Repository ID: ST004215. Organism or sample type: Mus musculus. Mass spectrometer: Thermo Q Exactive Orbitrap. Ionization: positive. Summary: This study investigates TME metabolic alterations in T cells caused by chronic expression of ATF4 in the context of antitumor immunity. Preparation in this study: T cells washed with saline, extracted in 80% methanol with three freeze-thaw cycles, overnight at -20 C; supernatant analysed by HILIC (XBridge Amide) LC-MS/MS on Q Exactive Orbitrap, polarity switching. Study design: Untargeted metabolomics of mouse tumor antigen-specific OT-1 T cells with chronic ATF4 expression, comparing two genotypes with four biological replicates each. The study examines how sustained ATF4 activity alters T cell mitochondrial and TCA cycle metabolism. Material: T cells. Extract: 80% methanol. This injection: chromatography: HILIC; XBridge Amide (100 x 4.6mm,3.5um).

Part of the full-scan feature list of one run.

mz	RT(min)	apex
554.0561	6.70	1.5e5
79.2286	6.70	1.5e5
448.0503	6.70	1.2e5
497.0589	6.70	1.2e5
79.4505	6.70	1.1e5
550.0635	6.70	1.1e5
244.1904	6.70	1.1e5
872.0736	6.70	1.1e5
555.0542	6.70	9.8e4
207.1126	6.70	9.7e4
158.0809	6.70	9.0e4
79.2273	6.70	8.7e4
817.0734	6.70	7.7e4
391.0528	6.70	7.4e4
393.0501	6.70	7.3e4
556.0532	6.70	6.6e4
79.0054	6.70	6.5e4
79.4492	6.70	6.3e4
823.0653	6.70	6.1e4
231.1333	6.70	6.1e4
225.1230	6.70	5.8e4
503.0499	6.70	5.8e4
660.0605	6.70	5.4e4
662.0581	6.70	5.3e4
78.7849	6.70	5.0e4
217.1544	6.70	4.6e4
191.1024	6.70	4.4e4
408.8156	6.70	4.2e4
183.0763	6.70	4.1e4
825.0613	6.70	3.8e4
328.2226	6.70	3.8e4
197.0918	6.70	3.8e4
718.0197	6.70	3.7e4
419.5511	6.70	3.6e4
237.1231	6.70	3.5e4
213.0867	6.70	3.4e4
245.1857	6.70	3.3e4
71.0371	6.70	3.3e4
239.1387	6.70	3.1e4
133.0604	6.70	2.8e4
815.0760	6.70	2.7e4
712.5648	6.70	2.6e4
324.1912	6.70	2.1e4
174.0549	6.70	2.0e4
184.1331	6.70	2.0e4
100.0392	6.70	2.0e4
220.1179	6.70	1.9e4
143.1176	6.70	1.9e4
873.5700	6.70	1.8e4
173.1283	6.73	5.2e5
338.0497	6.73	3.8e5
189.1231	6.73	2.7e5
203.1388	6.73	2.3e5
181.0374	6.73	2.2e5
553.0588	6.73	1.9e5
552.0601	6.73	1.8e5
171.0762	6.73	1.8e5
285.0466	6.73	1.7e5
342.0438	6.73	1.5e5
873.0723	6.73	1.4e5
79.0067	6.73	1.2e5
283.0494	6.73	1.0e5
819.0711	6.73	1.0e5
607.0597	6.73	1.0e5
287.0436	6.73	9.9e4
501.0530	6.73	9.5e4
605.0621	6.73	9.4e4
735.9917	6.73	8.3e4
821.0688	6.73	8.0e4
257.1492	6.73	7.9e4
606.0614	6.73	7.1e4
723.0505	6.73	6.2e4
442.0592	6.73	6.2e4
233.1493	6.73	5.6e4
658.0645	6.73	5.1e4
450.0474	6.73	5.0e4
251.1275	6.73	4.9e4
220.1078	6.73	4.7e4
604.0636	6.73	4.6e4
870.0761	6.73	4.5e4
88.0636	6.73	4.2e4
215.1024	6.73	4.1e4
344.0407	6.73	3.8e4
245.1493	6.73	3.7e4
495.0623	6.73	3.5e4
157.0605	6.73	3.5e4
447.0510	6.73	3.5e4
389.0559	6.73	3.5e4
656.0671	6.73	3.4e4
289.0405	6.73	3.2e4
230.1747	6.73	3.0e4
713.1148	6.73	2.9e4
195.0762	6.73	2.8e4
183.0345	6.73	2.8e4
79.6712	6.73	2.6e4
208.0966	6.73	2.5e4
216.1226	6.73	2.5e4
739.9847	6.73	2.5e4
168.0909	6.73	2.2e4
144.0654	6.76	2.6e5
